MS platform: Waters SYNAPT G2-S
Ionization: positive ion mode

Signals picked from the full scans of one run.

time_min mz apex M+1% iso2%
19.65 125.1077 8.7e2 - -
19.65 690.2010 3.7e2 - -
19.65 252.1951 2.7e2 - -
19.71 600.4651 5.3e2 - -
19.71 696.4358 4.8e2 - -
19.71 546.3989 4.2e2 - -
19.71 277.1907 3.7e2 - -
19.71 230.1508 3.6e2 - -
19.71 740.4648 3.2e2 - -
19.71 123.0567 2.8e2 - -
19.71 634.4424 2.7e2 - -
19.79 224.1643 4.8e2 - -
19.79 786.6029 4.5e2 - -
19.79 271.1533 4.2e2 - -
19.79 459.2735 4.2e2 - -
19.79 165.1379 3.8e2 - -
19.79 264.1954 3.1e2 - -
19.79 389.2477 3.1e2 - -
19.85 341.3515 6.1e2 - -
19.85 711.2123 5.0e2 - -
19.85 564.3484 4.1e2 - -
19.85 335.1657 3.8e2 - -
19.85 809.7357 3.5e2 - -
19.85 658.5144 3.4e2 - -
19.85 476.3100 3.4e2 - -
19.85 210.1750 3.1e2 - -
19.85 283.2626 2.3e2 - -
19.93 307.2000 6.1e2 - -
19.93 838.2396 5.3e2 - -
19.93 246.1247 4.0e2 - -
19.93 347.3106 3.0e2 - -
19.93 633.1086 2.5e2 - -
19.98 614.1865 8.9e2 - -
19.98 347.1813 7.7e2 - -
19.98 432.2785 6.2e2 - -
19.98 252.1709 5.9e2 - -
19.98 235.1799 4.3e2 - -
19.98 210.1545 3.7e2 - -
19.98 584.4711 3.6e2 - -
20.04 781.1557 7.6e2 - -
20.04 837.7615 5.0e2 - -
20.04 838.7822 4.6e2 - -
20.04 127.1125 2.7e2 - -
20.04 393.2073 2.7e2 - -
20.04 833.7367 2.6e2 - -
20.12 804.2518 7.8e2 - -
20.12 368.4201 6.9e2 - -
20.12 614.1704 4.6e2 - -
20.12 794.7215 4.1e2 - -
20.12 665.4146 3.9e2 - -
20.12 332.2124 3.4e2 - -
20.12 709.4502 2.8e2 - -
20.12 132.0556 2.4e2 - -
20.18 129.1031 6.3e2 - -
20.18 526.4277 3.6e2 - -
20.18 621.3888 3.5e2 - -
20.18 149.0450 3.2e2 - -
20.18 373.2186 3.1e2 - -
20.18 614.4836 3.0e2 - -
20.18 849.7565 2.7e2 - -
20.26 710.2086 8.4e2 - -
20.26 309.2201 7.4e2 - -
20.26 231.2513 6.2e2 - -
20.26 631.1114 5.6e2 - -
20.26 294.2014 4.2e2 - -
20.26 570.5940 4.0e2 - -
20.26 740.4628 3.8e2 - -
20.26 835.7476 3.8e2 - -
20.26 224.0602 3.4e2 - -
20.26 291.9919 2.6e2 - -
20.32 541.2623 5.2e2 - -
20.32 519.1374 4.9e2 - -
20.32 164.1075 3.1e2 - -
20.32 176.1282 2.7e2 - -
20.40 149.0830 5.4e2 - -
20.40 328.2049 4.9e2 - -
20.40 761.3921 4.6e2 - -
20.40 837.7719 4.2e2 - -
20.40 429.2443 4.0e2 - -
20.40 782.7185 4.0e2 - -
20.40 768.7063 3.0e2 - -
20.40 137.1078 2.6e2 - -
20.45 788.6054 4.4e2 - -
20.45 427.3883 3.9e2 - -
20.45 154.1231 3.7e2 - -
20.45 410.1828 2.8e2 - -
20.45 119.0879 2.7e2 - -
20.45 170.1653 2.6e2 - -
20.45 784.4901 2.0e2 - -
20.51 539.1601 5.0e2 - -
20.51 728.2155 4.6e2 - -
20.51 211.1808 3.9e2 - -
20.51 849.7721 3.7e2 - -
20.51 311.1161 3.7e2 - -
20.51 689.2083 3.3e2 - -
20.51 825.7676 3.0e2 - -
20.59 155.0876 7.7e2 - -
20.59 729.2206 4.4e2 - -
20.59 193.1699 4.0e2 - -
20.59 753.2340 4.0e2 - -
